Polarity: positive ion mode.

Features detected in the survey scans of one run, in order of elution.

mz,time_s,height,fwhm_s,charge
179.049,145,1.7e1,3,-
112.020,145,1.1e1,3,-
113.967,146,4.3e1,6,-
336.055,146,2.9e1,3,-
128.955,146,4.1e1,5,-
102.016,146,7.1e0,5,-
169.052,147,3.0e1,3,-
276.073,147,1.0e1,4,-
138.057,147,2.4e1,3,-
143.958,147,1.3e1,5,-
159.972,147,1.3e1,2,-
111.985,147,1.0e1,6,-
478.158,148,1.2e1,4,-
102.094,148,1.0e1,6,-
186.959,149,3.0e1,12,-
159.964,150,9.6e0,5,-
247.966,151,4.8e1,3,-
219.972,151,4.8e1,4,-
376.175,151,1.3e1,5,-
189.959,151,3.1e1,2,-
100.507,151,6.9e0,6,-
145.941,152,9.2e0,4,-
111.019,152,2.0e1,7,-
107.048,152,1.2e1,5,-
112.016,154,1.1e1,3,-
102.094,154,7.1e0,6,-
379.160,155,4.1e1,3,-
111.989,155,9.1e0,6,-
344.091,155,4.8e1,3,-
130.971,156,4.8e1,20,-
114.970,156,9.1e0,8,-
131.059,156,7.1e0,3,-
361.226,156,6.5e0,4,-
111.023,157,1.6e1,4,-
114.975,157,1.2e1,5,-
145.930,157,1.4e1,6,-
158.006,157,1.1e1,6,-
102.090,158,7.4e0,5,-
110.017,158,7.1e0,6,-
155.039,158,3.3e1,3,-
111.020,158,2.0e1,5,-
382.178,158,1.6e1,4,-
200.140,159,7.1e0,3,-
111.985,159,1.4e1,5,-
169.984,160,7.1e0,6,-
112.020,161,1.0e1,8,-
184.101,162,3.0e1,4,-
441.153,162,2.7e1,2,-
434.212,162,1.0e1,5,-
422.166,163,1.2e1,5,-
143.966,163,1.1e1,3,-
116.069,163,6.1e0,5,-
281.155,164,2.7e1,2,-
128.954,165,4.6e1,14,-
159.963,165,8.1e0,4,-
229.132,165,8.7e0,4,-
114.972,166,1.1e1,6,-
159.030,166,2.8e1,4,-
115.968,167,1.4e1,10,-
145.927,167,7.7e0,4,-
242.149,167,1.8e1,2,-
111.984,167,1.0e1,4,-
112.020,168,8.1e0,2,-
145.937,169,1.8e1,4,-
208.946,170,9.1e0,5,-
143.961,170,9.6e0,8,-
156.974,170,8.1e0,8,-
189.125,172,3.5e1,2,-
102.091,172,9.1e0,11,-
186.960,173,3.4e1,16,-
111.020,173,2.5e1,9,-
114.969,173,1.3e1,14,-
128.955,174,4.2e1,8,-
344.193,174,1.8e1,4,-
142.960,174,9.1e0,5,-
102.023,174,6.1e0,4,-
231.172,174,4.5e1,3,-
363.171,174,2.6e1,5,-
179.131,174,1.1e1,4,-
159.963,174,9.1e0,4,-
100.509,174,8.8e0,14,-
135.103,176,4.9e1,3,-
229.157,176,3.7e1,5,-
257.005,176,6.1e0,3,-
158.002,177,1.5e1,4,-
111.980,177,1.1e1,5,-
236.943,177,6.1e0,3,-
235.063,178,2.9e1,3,-
359.231,178,1.6e1,3,-
111.022,179,3.3e1,10,-
156.976,180,1.1e1,3,-
126.954,180,8.1e0,5,-
299.102,182,2.0e1,3,-
702.180,183,7.1e0,4,-
700.164,183,2.6e1,3,-
206.049,184,1.9e1,3,-
171.992,184,9.1e0,6,-
115.966,185,1.2e1,7,-
253.124,186,3.2e1,3,-
182.985,186,1.3e1,4,-
